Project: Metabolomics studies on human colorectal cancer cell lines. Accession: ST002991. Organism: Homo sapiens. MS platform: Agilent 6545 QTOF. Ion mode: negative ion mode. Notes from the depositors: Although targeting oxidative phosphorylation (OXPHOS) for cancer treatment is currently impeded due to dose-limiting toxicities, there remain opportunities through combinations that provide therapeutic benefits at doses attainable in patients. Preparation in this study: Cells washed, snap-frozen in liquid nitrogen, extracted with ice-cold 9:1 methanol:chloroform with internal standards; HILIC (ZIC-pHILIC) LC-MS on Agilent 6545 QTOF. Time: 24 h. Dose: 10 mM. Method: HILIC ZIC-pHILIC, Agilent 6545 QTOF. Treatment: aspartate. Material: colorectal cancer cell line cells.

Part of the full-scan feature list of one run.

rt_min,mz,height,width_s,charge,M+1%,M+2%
28.80,96.960,2.6e4,14,-,-,-
28.80,115.920,1.3e4,6,-,-,-
28.80,137.940,9.5e3,20,-,-,-
28.81,242.961,9.9e3,26,-,-,-
28.83,126.905,3.8e4,20,-,-,-
28.84,126.919,1.9e4,20,-,-,-
28.98,471.964,3.8e4,11,-,-,-
29.00,471.941,7.3e4,19,-,-,-
29.00,135.945,2.5e4,20,-,-,-
29.00,135.959,1.3e4,20,-,-,-
29.01,352.076,2.7e5,78,1,21,-
29.01,435.104,3.0e4,19,-,-,-
29.02,526.040,3.6e4,43,1,33,19
29.03,339.199,1.7e4,75,-,-,-
29.05,526.065,1.6e4,16,-,-,-
29.13,417.095,1.4e4,12,-,-,-
29.21,164.035,1.5e4,83,-,-,-
29.38,1170.976,1.0e4,132,-,-,-
29.42,435.105,3.7e4,23,1,25,6
29.42,526.065,1.7e4,20,-,-,-
29.43,397.061,1.2e4,75,-,-,-
29.46,249.975,4.3e5,133,-,-,-
29.46,249.993,2.5e5,133,-,-,-
29.46,498.952,3.2e4,32,-,-,-
29.46,353.099,2.8e4,76,-,-,-
29.46,354.078,1.4e4,91,-,-,-
29.48,248.975,1.3e7,137,-,-,-
29.53,1169.973,4.3e4,134,-,-,-
29.53,435.106,2.7e4,18,-,-,-
29.65,498.979,9.7e3,5,-,-,-
29.80,544.966,1.3e4,95,-,-,-
29.92,352.098,8.6e4,12,-,-,-
30.11,417.096,2.5e4,60,-,-,-
30.14,471.966,1.1e4,7,-,-,-
30.21,494.970,1.5e4,93,-,-,-
30.24,223.170,1.2e4,5,-,-,-
30.24,194.906,9.8e3,7,-,-,-
30.25,180.989,3.0e4,3,-,-,-
30.25,188.035,2.8e4,4,-,-,-
30.25,288.974,2.5e4,4,-,-,-
